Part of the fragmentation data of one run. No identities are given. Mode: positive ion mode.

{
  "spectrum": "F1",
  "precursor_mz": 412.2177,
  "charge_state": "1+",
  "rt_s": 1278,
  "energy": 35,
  "x": [127.044, 233.127, 257.839, 262.961, 295.040, 344.016, 393.156, 394.274, 400.489],
  "h": [6, 3, 4, 11, 31, 100, 3, 5, 17]
}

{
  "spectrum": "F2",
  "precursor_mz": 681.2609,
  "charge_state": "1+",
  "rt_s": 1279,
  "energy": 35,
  "x": [433.381, 494.690, 539.366, 576.023, 593.022, 622.663, 629.610, 653.385, 662.529, 663.323],
  "h": [30, 34, 34, 35, 31, 38, 33, 100, 51, 30]
}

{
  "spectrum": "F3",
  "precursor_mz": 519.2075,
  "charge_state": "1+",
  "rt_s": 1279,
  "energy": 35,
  "x": [251.305, 325.095, 327.224, 343.232, 349.196, 395.698, 453.908, 468.862, 475.233, 501.185],
  "h": [22, 86, 29, 100, 18, 14, 20, 28, 24, 98]
}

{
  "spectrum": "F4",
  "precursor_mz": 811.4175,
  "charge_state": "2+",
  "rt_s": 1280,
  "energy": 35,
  "x": [665.804, 666.528, 680.035, 680.870, 722.609, 736.258, 736.937, 1164.465, 1165.506, 1221.516],
  "h": [17, 19, 85, 19, 25, 67, 100, 27, 21, 17]
}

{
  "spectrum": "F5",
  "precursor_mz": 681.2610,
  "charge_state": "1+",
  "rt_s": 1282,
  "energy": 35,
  "x": [327.861, 355.145, 433.490, 539.240, 566.382, 629.051, 633.313, 639.131, 658.829, 662.944],
  "h": [20, 20, 51, 28, 25, 26, 34, 21, 25, 100]
}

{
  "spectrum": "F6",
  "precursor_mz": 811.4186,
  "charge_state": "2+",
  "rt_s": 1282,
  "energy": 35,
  "x": [666.014, 680.049, 680.856, 722.655, 736.557, 737.414, 788.532, 1164.502, 1165.458, 1221.541],
  "h": [26, 71, 14, 24, 100, 28, 14, 21, 17, 12]
}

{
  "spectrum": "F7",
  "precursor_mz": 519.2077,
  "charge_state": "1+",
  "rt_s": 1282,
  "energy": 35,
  "x": [251.293, 294.062, 342.989, 402.876, 453.130, 475.287, 477.515, 483.167, 489.987, 501.176],
  "h": [73, 72, 90, 100, 40, 61, 34, 41, 50, 57]
}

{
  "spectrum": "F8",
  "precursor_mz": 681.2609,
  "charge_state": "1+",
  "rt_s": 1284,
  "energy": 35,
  "x": [397.162, 566.104, 583.356, 642.785, 645.042, 648.977, 653.224, 662.568, 663.354, 666.579],
  "h": [39, 58, 44, 30, 100, 33, 83, 75, 48, 60]
}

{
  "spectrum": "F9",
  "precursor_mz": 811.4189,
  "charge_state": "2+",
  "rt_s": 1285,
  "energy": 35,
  "x": [665.769, 666.503, 680.027, 680.946, 722.981, 736.544, 737.450, 788.216, 1164.460, 1165.470],
  "h": [10, 13, 65, 14, 12, 100, 14, 19, 18, 12]
}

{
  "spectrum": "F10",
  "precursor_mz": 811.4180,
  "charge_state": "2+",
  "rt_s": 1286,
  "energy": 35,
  "x": [665.743, 666.498, 679.761, 680.465, 722.533, 736.573, 737.528, 788.017, 1164.431, 1165.404],
  "h": [13, 20, 42, 43, 17, 100, 18, 16, 22, 15]
}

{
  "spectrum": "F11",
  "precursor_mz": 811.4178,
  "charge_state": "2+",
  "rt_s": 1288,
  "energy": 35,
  "x": [666.101, 680.084, 680.994, 722.654, 736.595, 737.447, 788.132, 1164.412, 1165.447, 1221.574],
  "h": [22, 76, 17, 22, 100, 16, 18, 19, 16, 11]
}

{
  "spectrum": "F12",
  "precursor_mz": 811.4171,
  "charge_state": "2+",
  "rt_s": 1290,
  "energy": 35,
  "x": [666.107, 679.736, 680.358, 681.014, 722.647, 736.603, 737.443, 788.061, 1164.472, 1165.538],
  "h": [25, 33, 39, 10, 18, 100, 18, 15, 18, 16]
}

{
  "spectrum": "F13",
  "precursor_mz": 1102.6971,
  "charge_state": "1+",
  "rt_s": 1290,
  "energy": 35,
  "x": [485.196, 486.207, 607.164, 608.314, 647.159, 648.336, 665.211, 666.167, 1044.375, 1084.545],
  "h": [17, 28, 14, 16, 19, 23, 86, 100, 31, 39]
}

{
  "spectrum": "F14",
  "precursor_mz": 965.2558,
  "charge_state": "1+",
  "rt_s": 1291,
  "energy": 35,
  "x": [318.053, 333.120, 339.156, 345.119, 465.162, 854.821, 874.775, 919.679, 931.205, 947.442],
  "h": [15, 100, 28, 15, 47, 24, 18, 42, 28, 19]
}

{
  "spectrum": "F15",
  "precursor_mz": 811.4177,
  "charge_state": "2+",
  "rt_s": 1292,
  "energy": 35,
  "x": [666.107, 679.837, 680.471, 736.566, 737.567, 788.092, 1065.494, 1164.468, 1165.521, 1221.419],
  "h": [22, 39, 42, 100, 21, 13, 11, 20, 14, 10]
}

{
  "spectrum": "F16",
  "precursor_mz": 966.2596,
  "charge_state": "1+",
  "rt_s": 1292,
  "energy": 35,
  "x": [339.109, 375.348, 465.933, 546.523, 667.288, 833.924, 866.108, 897.177, 915.276, 948.319],
  "h": [100, 86, 91, 73, 46, 46, 87, 72, 76, 53]
}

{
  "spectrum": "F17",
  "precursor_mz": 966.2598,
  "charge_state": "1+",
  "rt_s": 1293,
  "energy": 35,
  "x": [333.056, 339.166, 375.247, 466.274, 884.671, 893.643, 899.588, 913.374, 915.513, 922.153],
  "h": [54, 33, 42, 28, 27, 44, 45, 100, 20, 30]
}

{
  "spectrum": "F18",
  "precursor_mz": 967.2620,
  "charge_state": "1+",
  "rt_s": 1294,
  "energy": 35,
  "x": [334.209, 347.184, 419.299, 710.991, 783.830, 805.320, 865.467, 877.175, 886.613, 907.778],
  "h": [34, 39, 39, 43, 41, 33, 51, 33, 100, 33]
}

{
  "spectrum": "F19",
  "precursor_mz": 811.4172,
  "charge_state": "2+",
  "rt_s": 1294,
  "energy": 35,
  "x": [666.032, 679.741, 680.423, 722.653, 736.538, 737.404, 788.553, 1164.437, 1165.474, 1221.454],
  "h": [25, 39, 49, 21, 100, 23, 12, 19, 16, 11]
}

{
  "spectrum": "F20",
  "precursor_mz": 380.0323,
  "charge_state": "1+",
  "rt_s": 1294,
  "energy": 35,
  "x": [309.989, 311.012, 312.003],
  "h": [7, 27, 100]
}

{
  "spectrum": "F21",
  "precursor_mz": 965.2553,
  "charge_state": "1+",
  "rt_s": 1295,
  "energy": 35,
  "x": [318.207, 331.192, 332.313, 333.121, 339.197, 375.196, 465.157, 825.986, 831.546, 887.161],
  "h": [29, 29, 19, 100, 38, 40, 90, 18, 20, 77]
}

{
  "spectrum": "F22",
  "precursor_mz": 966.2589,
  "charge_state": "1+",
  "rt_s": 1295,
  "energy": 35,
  "x": [318.125, 331.118, 333.125, 339.743, 375.157, 483.460, 653.491, 746.483, 900.407, 930.907],
  "h": [73, 40, 72, 69, 43, 35, 34, 71, 53, 100]
}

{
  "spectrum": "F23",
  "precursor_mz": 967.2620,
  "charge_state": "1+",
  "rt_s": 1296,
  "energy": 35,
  "x": [376.234, 566.969, 592.153, 620.317, 765.711, 804.846, 874.260, 915.526, 935.122, 937.310],
  "h": [31, 39, 42, 31, 18, 16, 100, 61, 32, 32]
}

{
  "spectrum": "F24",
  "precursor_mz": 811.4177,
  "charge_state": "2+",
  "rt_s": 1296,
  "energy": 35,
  "x": [666.105, 680.016, 680.815, 722.568, 736.585, 737.439, 788.503, 1164.424, 1165.522, 1221.416],
  "h": [23, 63, 13, 17, 100, 16, 10, 19, 18, 11]
}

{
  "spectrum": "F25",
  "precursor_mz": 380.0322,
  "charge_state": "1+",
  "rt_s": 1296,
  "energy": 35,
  "x": [310.005, 311.017, 311.932],
  "h": [8, 29, 100]
}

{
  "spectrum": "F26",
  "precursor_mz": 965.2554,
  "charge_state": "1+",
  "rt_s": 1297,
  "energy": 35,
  "x": [317.968, 332.361, 333.099, 339.162, 375.273, 465.181, 736.520, 879.121, 934.640, 947.098],
  "h": [69, 52, 100, 95, 63, 85, 31, 38, 35, 39]
}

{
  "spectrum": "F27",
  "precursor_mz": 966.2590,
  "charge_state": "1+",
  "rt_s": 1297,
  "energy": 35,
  "x": [376.154, 443.296, 466.087, 729.166, 774.206, 786.979, 835.621, 916.517, 944.963, 947.249],
  "h": [48, 56, 84, 48, 42, 61, 100, 37, 41, 59]
}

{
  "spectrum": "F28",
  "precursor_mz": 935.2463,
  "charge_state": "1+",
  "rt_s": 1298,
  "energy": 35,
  "x": [331.984, 333.317, 345.320, 375.176, 465.145, 471.121, 482.481, 641.188, 778.631, 916.334],
  "h": [26, 84, 14, 47, 100, 19, 16, 35, 17, 14]
}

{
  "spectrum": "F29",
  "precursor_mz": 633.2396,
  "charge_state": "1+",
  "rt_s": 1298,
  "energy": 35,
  "x": [263.292, 358.269, 370.142, 504.011, 571.865, 597.217, 606.777, 612.119, 614.260, 615.245],
  "h": [33, 56, 32, 96, 40, 33, 90, 81, 79, 100]
}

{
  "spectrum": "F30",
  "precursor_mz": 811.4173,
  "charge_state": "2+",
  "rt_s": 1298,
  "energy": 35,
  "x": [666.066, 679.774, 680.447, 722.628, 736.548, 737.375, 788.508, 1164.506, 1165.480, 1221.529],
  "h": [25, 39, 39, 19, 100, 19, 11, 20, 13, 12]
}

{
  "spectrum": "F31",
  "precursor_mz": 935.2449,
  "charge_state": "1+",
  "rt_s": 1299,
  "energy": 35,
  "x": [309.287, 318.196, 333.274, 375.125, 465.180, 686.833, 780.683, 808.001, 839.763, 885.563],
  "h": [36, 38, 75, 57, 100, 27, 32, 23, 24, 22]
}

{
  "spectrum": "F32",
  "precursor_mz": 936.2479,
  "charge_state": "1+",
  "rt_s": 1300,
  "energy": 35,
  "x": [309.183, 318.183, 333.114, 375.155, 465.071, 495.140, 626.955, 641.045, 802.631, 863.360],
  "h": [73, 16, 100, 27, 45, 21, 11, 15, 15, 17]
}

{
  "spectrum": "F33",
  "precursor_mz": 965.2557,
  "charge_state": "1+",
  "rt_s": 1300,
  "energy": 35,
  "x": [345.239, 465.264, 782.697, 835.279, 886.091, 910.335, 943.666, 946.586, 948.149, 949.831],
  "h": [66, 55, 56, 46, 60, 47, 100, 59, 86, 45]
}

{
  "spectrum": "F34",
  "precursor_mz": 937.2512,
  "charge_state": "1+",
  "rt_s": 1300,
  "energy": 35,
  "x": [306.016, 367.329, 375.049, 389.424, 462.367, 497.048, 659.265, 774.936, 805.201, 870.598],
  "h": [42, 100, 60, 61, 53, 47, 65, 80, 81, 85]
}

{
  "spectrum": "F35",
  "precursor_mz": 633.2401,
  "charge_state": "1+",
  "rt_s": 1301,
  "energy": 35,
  "x": [191.178, 325.825, 467.104, 470.286, 475.251, 545.414, 561.626, 610.731, 615.258, 616.269],
  "h": [20, 24, 31, 21, 19, 35, 24, 23, 100, 20]
}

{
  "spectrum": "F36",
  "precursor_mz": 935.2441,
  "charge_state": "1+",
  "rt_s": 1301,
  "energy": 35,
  "x": [291.008, 309.033, 331.174, 333.092, 375.101, 429.005, 464.896, 802.057, 870.443, 917.131],
  "h": [7, 40, 7, 23, 100, 9, 73, 6, 18, 13]
}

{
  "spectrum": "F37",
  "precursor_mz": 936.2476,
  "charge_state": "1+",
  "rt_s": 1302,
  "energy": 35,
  "x": [309.078, 318.090, 333.100, 345.192, 375.146, 440.989, 465.120, 495.160, 627.043, 802.739],
  "h": [52, 23, 100, 8, 38, 8, 46, 14, 10, 9]
}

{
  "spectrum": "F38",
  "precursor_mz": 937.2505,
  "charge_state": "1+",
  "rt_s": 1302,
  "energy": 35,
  "x": [376.022, 399.094, 711.507, 789.997, 819.015, 864.777, 887.389, 903.218, 905.112, 918.647],
  "h": [22, 36, 32, 39, 42, 79, 24, 100, 37, 48]
}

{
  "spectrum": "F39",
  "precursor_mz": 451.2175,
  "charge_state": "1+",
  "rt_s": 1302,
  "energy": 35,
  "x": [189.229, 313.331, 333.307, 351.124, 405.272, 417.740, 424.313, 432.244, 433.100, 442.226],
  "h": [36, 64, 15, 69, 18, 39, 20, 100, 90, 65]
}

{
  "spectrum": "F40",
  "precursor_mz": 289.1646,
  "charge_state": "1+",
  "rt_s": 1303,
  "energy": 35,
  "x": [235.160, 253.003, 270.905],
  "h": [9, 100, 30]
}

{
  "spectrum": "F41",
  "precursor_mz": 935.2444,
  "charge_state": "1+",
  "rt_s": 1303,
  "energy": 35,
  "x": [291.198, 309.148, 333.115, 375.157, 447.286, 465.050, 494.968, 595.324, 627.035, 646.071],
  "h": [32, 38, 28, 77, 13, 100, 14, 11, 23, 12]
}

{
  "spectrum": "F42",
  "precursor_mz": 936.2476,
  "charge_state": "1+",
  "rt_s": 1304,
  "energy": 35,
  "x": [309.092, 318.130, 333.055, 375.038, 440.912, 465.078, 495.121, 802.200, 802.925, 912.230],
  "h": [35, 16, 100, 33, 6, 24, 9, 6, 6, 6]
}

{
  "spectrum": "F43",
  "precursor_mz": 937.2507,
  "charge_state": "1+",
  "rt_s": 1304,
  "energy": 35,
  "x": [345.423, 392.235, 464.869, 670.403, 679.381, 774.980, 790.094, 798.047, 892.628, 893.337],
  "h": [25, 43, 38, 32, 41, 26, 32, 33, 100, 36]
}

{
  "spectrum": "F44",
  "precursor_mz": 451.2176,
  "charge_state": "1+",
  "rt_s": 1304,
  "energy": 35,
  "x": [203.191, 289.307, 311.298, 319.214, 349.412, 409.091, 421.152, 432.035, 433.327, 441.531],
  "h": [23, 25, 36, 37, 18, 18, 17, 36, 100, 37]
}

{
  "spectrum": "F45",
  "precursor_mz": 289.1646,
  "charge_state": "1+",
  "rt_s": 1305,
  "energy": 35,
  "x": [235.144, 253.004, 271.059],
  "h": [13, 100, 33]
}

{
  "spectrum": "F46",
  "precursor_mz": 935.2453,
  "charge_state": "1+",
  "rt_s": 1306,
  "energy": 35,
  "x": [309.135, 333.164, 345.140, 375.179, 465.308, 495.360, 569.341, 627.004, 754.279, 916.788],
  "h": [52, 100, 34, 53, 88, 20, 23, 41, 21, 16]
}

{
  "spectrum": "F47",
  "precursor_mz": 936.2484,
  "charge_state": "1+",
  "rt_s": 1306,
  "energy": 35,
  "x": [383.131, 466.286, 490.223, 674.431, 727.340, 820.214, 870.235, 908.735, 918.084, 920.418],
  "h": [79, 53, 47, 72, 50, 48, 100, 86, 81, 77]
}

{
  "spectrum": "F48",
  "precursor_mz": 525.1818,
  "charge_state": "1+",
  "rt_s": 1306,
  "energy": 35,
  "x": [153.853, 232.148, 349.070, 362.964, 432.960, 445.264, 449.345, 506.702, 507.434, 510.667],
  "h": [10, 13, 100, 12, 15, 18, 19, 16, 12, 10]
}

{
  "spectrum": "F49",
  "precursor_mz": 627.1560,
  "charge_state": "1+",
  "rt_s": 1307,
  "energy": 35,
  "x": [333.130, 396.357, 413.098, 414.125, 415.253, 478.347, 594.227, 595.090, 608.307, 609.358],
  "h": [28, 23, 38, 41, 16, 13, 18, 16, 100, 44]
}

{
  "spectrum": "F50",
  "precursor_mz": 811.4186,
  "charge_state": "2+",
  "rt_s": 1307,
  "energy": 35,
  "x": [666.049, 680.039, 680.987, 722.555, 736.580, 737.452, 788.485, 1164.462, 1165.527, 1222.449],
  "h": [24, 66, 14, 15, 100, 18, 11, 22, 16, 9]
}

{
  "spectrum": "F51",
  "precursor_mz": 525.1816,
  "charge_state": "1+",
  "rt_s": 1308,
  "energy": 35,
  "x": [210.148, 348.136, 349.015, 382.470, 444.277, 445.205, 457.734, 479.145, 493.045, 507.192],
  "h": [22, 27, 100, 27, 34, 36, 47, 18, 24, 25]
}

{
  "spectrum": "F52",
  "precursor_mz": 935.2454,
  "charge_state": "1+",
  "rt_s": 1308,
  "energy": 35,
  "x": [332.990, 344.956, 465.040, 602.987, 627.053, 692.193, 704.930, 743.523, 771.501, 837.306],
  "h": [53, 29, 23, 23, 100, 26, 61, 25, 47, 41]
}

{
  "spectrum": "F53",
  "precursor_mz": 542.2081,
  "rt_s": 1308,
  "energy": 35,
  "x": [231.018, 249.000, 295.188, 303.193, 312.971, 331.011, 370.945, 388.972, 406.761, 424.729],
  "h": [74, 38, 48, 12, 44, 41, 16, 84, 100, 62]
}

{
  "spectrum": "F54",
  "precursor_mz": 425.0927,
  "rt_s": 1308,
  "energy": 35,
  "x": [185.231, 231.043, 338.658, 339.307, 381.336, 388.980, 406.042, 406.985, 408.259, 415.765],
  "h": [19, 34, 26, 61, 25, 47, 21, 100, 23, 26]
}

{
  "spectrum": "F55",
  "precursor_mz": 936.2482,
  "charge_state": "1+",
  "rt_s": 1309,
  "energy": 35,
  "x": [372.293, 465.215, 492.213, 820.807, 865.265, 874.135, 875.705, 884.305, 903.933, 908.627],
  "h": [14, 20, 30, 18, 13, 100, 19, 17, 34, 34]
}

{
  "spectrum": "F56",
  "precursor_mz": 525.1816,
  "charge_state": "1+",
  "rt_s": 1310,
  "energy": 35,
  "x": [237.156, 317.351, 349.193, 367.080, 412.425, 443.174, 447.164, 497.005, 506.975, 511.163],
  "h": [16, 16, 100, 15, 12, 17, 13, 26, 15, 25]
}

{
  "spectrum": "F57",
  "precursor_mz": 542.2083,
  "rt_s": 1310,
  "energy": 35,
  "x": [230.956, 249.037, 269.220, 295.120, 302.918, 313.085, 330.783, 388.996, 406.911, 424.769],
  "h": [61, 30, 20, 56, 26, 38, 39, 100, 88, 65]
}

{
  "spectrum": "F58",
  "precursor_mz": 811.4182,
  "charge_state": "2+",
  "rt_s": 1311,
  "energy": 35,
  "x": [665.777, 666.471, 680.052, 680.938, 723.056, 736.560, 737.411, 788.515, 1164.462, 1165.488],
  "h": [12, 13, 69, 10, 12, 100, 12, 11, 18, 14]
}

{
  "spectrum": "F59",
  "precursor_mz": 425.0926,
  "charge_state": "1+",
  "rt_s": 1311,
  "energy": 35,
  "x": [321.108, 339.233, 365.156, 379.433, 388.956, 406.174, 406.997, 408.284, 415.469, 416.368],
  "h": [4, 100, 8, 7, 5, 25, 38, 18, 36, 4]
}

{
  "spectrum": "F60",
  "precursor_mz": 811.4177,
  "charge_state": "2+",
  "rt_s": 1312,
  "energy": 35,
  "x": [666.077, 680.065, 680.895, 723.005, 736.542, 737.441, 788.087, 1164.513, 1165.498, 1221.477],
  "h": [18, 68, 9, 14, 100, 18, 13, 21, 15, 10]
}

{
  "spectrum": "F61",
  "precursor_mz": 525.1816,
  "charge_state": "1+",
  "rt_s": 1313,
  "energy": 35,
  "x": [213.167, 328.699, 343.257, 348.937, 374.102, 426.227, 476.018, 480.130, 493.228, 507.120],
  "h": [13, 22, 16, 100, 18, 16, 12, 12, 17, 25]
}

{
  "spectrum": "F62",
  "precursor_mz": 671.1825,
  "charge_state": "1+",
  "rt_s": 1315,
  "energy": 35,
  "x": [347.055, 508.849, 653.128, 654.682],
  "h": [100, 3, 5, 6]
}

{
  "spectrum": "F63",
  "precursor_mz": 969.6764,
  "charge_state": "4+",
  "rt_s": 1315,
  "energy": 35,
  "x": [907.981, 932.625, 936.449, 940.044, 951.373, 1243.522, 1248.241, 1248.943, 1253.682, 1254.417],
  "h": [59, 90, 59, 58, 67, 77, 100, 92, 67, 69]
}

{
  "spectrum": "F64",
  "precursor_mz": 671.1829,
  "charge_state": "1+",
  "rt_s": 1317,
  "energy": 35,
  "x": [332.196, 347.066, 509.019],
  "h": [5, 100, 4]
}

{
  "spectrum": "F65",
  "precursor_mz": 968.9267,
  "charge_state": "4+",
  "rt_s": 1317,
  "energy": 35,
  "x": [903.992, 908.666, 949.023, 950.724, 1166.255, 1237.226, 1242.948, 1248.311, 1254.386, 1259.730],
  "h": [38, 54, 63, 44, 38, 61, 68, 100, 56, 41]
}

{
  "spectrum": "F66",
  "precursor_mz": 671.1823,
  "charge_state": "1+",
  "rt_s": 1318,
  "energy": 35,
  "x": [332.095, 347.076, 508.858],
  "h": [7, 100, 5]
}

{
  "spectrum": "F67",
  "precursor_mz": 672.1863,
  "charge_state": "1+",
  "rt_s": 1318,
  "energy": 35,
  "x": [332.037, 347.062, 508.804],
  "h": [4, 100, 6]
}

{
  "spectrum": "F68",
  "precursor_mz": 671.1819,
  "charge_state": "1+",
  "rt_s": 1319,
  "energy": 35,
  "x": [332.113, 347.136, 508.875],
  "h": [6, 100, 4]
}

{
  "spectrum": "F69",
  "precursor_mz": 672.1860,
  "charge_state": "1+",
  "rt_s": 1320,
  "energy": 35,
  "x": [332.140, 347.081, 508.987],
  "h": [5, 100, 6]
}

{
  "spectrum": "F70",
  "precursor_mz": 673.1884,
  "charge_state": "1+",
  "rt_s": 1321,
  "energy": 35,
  "x": [332.100, 334.116, 347.098, 348.162, 349.242, 390.094, 493.096, 510.919, 601.424],
  "h": [6, 8, 83, 65, 100, 4, 4, 9, 3]
}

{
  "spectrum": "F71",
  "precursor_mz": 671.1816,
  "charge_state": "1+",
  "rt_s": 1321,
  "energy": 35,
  "x": [332.126, 347.090, 508.930],
  "h": [7, 100, 4]
}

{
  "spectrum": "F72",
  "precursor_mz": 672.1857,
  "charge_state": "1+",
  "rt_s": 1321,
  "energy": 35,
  "x": [331.975, 333.054, 347.086, 348.091, 495.193, 496.163, 509.012, 510.052],
  "h": [9, 5, 87, 100, 8, 3, 3, 6]
}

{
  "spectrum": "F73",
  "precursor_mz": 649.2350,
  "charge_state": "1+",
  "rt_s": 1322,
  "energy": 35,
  "x": [263.197, 337.012, 353.399, 621.417, 631.228],
  "h": [96, 22, 25, 40, 100]
}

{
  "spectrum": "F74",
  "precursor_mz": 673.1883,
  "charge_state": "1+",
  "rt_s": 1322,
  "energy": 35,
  "x": [332.157, 333.111, 334.045, 347.107, 348.096, 349.081, 496.243, 497.209, 508.967, 511.131],
  "h": [11, 4, 7, 96, 71, 100, 6, 7, 4, 8]
}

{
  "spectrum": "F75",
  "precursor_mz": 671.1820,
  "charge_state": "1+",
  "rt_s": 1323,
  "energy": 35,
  "x": [332.051, 347.035, 508.886],
  "h": [6, 100, 4]
}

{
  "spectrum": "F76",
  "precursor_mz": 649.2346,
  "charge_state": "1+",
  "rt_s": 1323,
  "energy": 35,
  "x": [225.112, 437.244, 443.123, 559.479, 603.403, 605.200],
  "h": [35, 25, 100, 17, 34, 51]
}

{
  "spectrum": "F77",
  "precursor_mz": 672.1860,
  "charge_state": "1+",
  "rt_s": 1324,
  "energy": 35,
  "x": [332.355, 333.186, 347.096, 348.115, 451.200, 452.124, 495.085, 496.183, 509.888],
  "h": [6, 12, 83, 100, 4, 11, 21, 38, 14]
}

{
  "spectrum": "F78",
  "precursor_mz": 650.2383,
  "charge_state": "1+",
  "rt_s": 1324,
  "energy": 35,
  "x": [247.296, 406.976, 480.851, 502.564, 520.259, 617.155, 620.691, 622.636, 632.087, 634.571],
  "h": [31, 24, 75, 38, 27, 28, 45, 29, 66, 100]
}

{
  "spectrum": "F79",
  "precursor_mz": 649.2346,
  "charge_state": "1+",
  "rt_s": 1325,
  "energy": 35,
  "x": [225.001, 230.122, 332.279, 520.045, 536.261, 587.343, 588.562, 591.437, 598.987, 613.160],
  "h": [73, 100, 62, 23, 64, 21, 72, 28, 34, 52]
}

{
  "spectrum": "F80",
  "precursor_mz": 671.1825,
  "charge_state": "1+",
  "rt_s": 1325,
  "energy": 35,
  "x": [332.055, 347.136, 495.201, 508.929],
  "h": [6, 100, 18, 4]
}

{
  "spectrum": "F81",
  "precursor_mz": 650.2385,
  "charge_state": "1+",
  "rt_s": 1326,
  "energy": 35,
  "x": [233.081, 303.109, 467.347, 473.959, 485.208, 488.581, 603.818, 606.410, 614.335, 638.007],
  "h": [37, 39, 40, 100, 62, 36, 32, 28, 70, 36]
}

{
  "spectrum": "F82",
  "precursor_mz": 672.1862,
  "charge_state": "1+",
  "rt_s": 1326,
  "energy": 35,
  "x": [308.314, 347.225, 348.232, 451.329, 452.384, 492.226, 495.303, 496.215, 628.236, 654.428],
  "h": [3, 29, 18, 4, 16, 3, 38, 100, 4, 4]
}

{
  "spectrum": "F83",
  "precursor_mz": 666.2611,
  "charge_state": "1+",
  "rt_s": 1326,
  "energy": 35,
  "x": [417.440, 503.160, 518.176, 579.811, 592.885, 604.136, 608.138, 633.925, 647.219, 648.284],
  "h": [58, 28, 68, 36, 28, 27, 47, 30, 100, 66]
}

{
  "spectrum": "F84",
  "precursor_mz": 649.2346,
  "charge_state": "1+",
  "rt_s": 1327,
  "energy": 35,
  "x": [256.322, 367.039, 409.141, 421.213, 423.474, 441.404, 490.826, 511.105, 563.186, 605.639],
  "h": [64, 64, 55, 100, 45, 43, 41, 46, 41, 96]
}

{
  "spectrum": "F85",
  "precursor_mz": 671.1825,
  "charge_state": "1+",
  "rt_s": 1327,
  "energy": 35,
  "x": [332.058, 347.099, 451.233, 495.183, 508.991],
  "h": [7, 100, 5, 34, 5]
}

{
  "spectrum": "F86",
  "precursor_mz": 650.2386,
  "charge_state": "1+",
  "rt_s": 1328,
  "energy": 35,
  "x": [221.024, 268.130, 430.073, 466.140, 474.011, 489.293, 531.285, 623.114, 632.161, 633.753],
  "h": [22, 21, 26, 26, 100, 24, 31, 53, 37, 41]
}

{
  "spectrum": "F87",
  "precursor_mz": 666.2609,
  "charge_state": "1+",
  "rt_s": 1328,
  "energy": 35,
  "x": [226.126, 503.292, 504.328, 550.264, 583.267, 621.168, 634.249, 648.223, 650.449, 651.497],
  "h": [36, 78, 40, 30, 31, 64, 55, 100, 61, 54]
}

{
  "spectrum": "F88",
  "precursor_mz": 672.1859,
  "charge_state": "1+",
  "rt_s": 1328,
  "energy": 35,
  "x": [332.376, 347.157, 348.136, 390.187, 452.155, 495.221, 496.282, 509.857, 510.473, 654.197],
  "h": [9, 60, 88, 9, 19, 35, 100, 11, 8, 11]
}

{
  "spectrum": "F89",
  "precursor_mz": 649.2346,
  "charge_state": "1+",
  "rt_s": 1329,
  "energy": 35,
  "x": [335.367, 362.349, 473.125, 491.211, 558.018, 575.272, 601.671, 605.164, 630.377, 631.349],
  "h": [17, 29, 29, 20, 24, 43, 35, 26, 37, 100]
}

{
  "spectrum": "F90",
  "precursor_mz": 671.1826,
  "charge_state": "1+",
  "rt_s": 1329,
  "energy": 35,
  "x": [332.107, 347.187, 451.252, 495.176, 508.921],
  "h": [9, 100, 4, 24, 4]
}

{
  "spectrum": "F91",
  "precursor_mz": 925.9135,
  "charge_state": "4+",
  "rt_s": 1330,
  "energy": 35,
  "x": [890.041, 893.932, 897.778, 1121.435, 1185.394, 1186.192, 1191.215, 1196.453, 1197.230, 1202.214],
  "h": [55, 47, 61, 52, 76, 59, 84, 88, 100, 83]
}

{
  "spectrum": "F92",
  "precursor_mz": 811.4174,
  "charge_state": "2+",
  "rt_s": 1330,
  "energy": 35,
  "x": [666.090, 680.079, 681.011, 722.603, 736.253, 736.971, 788.018, 1164.478, 1165.488, 1221.482],
  "h": [31, 100, 15, 25, 78, 81, 20, 28, 19, 14]
}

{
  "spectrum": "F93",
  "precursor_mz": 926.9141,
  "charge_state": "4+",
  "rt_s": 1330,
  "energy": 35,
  "x": [885.309, 890.881, 893.372, 894.081, 898.120, 1185.775, 1186.536, 1196.424, 1197.320, 1202.208],
  "h": [46, 40, 42, 42, 58, 90, 65, 39, 100, 47]
}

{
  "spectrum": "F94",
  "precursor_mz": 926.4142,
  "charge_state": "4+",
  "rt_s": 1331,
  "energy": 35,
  "x": [890.759, 893.864, 897.659, 898.466, 1153.452, 1164.613, 1185.971, 1190.521, 1196.606, 1197.427],
  "h": [29, 45, 76, 32, 45, 33, 84, 35, 100, 74]
}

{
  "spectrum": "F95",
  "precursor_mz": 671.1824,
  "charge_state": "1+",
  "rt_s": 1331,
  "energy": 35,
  "x": [332.102, 347.049, 389.268, 451.177, 495.119, 508.959],
  "h": [7, 100, 4, 3, 19, 7]
}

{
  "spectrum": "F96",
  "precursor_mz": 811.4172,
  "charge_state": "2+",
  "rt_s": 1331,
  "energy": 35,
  "x": [666.075, 679.717, 680.448, 722.638, 736.240, 736.999, 788.089, 1164.361, 1165.458, 1221.460],
  "h": [31, 45, 64, 24, 61, 100, 18, 26, 21, 15]
}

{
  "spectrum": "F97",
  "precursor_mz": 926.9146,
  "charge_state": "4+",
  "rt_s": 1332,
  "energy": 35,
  "x": [875.486, 893.969, 901.631, 1128.230, 1137.131, 1186.205, 1191.313, 1196.663, 1197.768, 1202.898],
  "h": [33, 42, 39, 33, 38, 100, 44, 96, 66, 86]
}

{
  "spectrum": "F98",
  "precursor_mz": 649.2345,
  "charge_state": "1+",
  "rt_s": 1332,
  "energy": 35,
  "x": [399.163, 403.284, 427.056, 473.445, 487.159, 513.058, 605.417, 617.047, 621.247, 626.736],
  "h": [40, 62, 78, 49, 100, 64, 85, 84, 60, 58]
}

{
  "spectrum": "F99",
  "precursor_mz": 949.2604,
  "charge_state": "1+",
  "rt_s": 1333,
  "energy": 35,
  "x": [309.158, 347.167, 358.938, 389.136, 479.049, 640.753, 739.357, 750.589, 893.188, 930.984],
  "h": [14, 46, 16, 49, 100, 15, 19, 21, 13, 18]
}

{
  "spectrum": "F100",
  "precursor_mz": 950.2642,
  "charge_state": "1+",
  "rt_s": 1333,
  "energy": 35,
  "x": [299.182, 347.259, 479.113, 480.282, 501.697, 727.457, 774.006, 816.721, 821.171, 932.415],
  "h": [51, 47, 45, 42, 40, 58, 54, 43, 65, 100]
}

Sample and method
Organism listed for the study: Spinacia oleracea
MS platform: LTQ-FT (Thermo Fisher Scientific)
This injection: tissue: leaf; treatment: UV cut film; cultivar: Nihon; organism: Spinacia oleracea
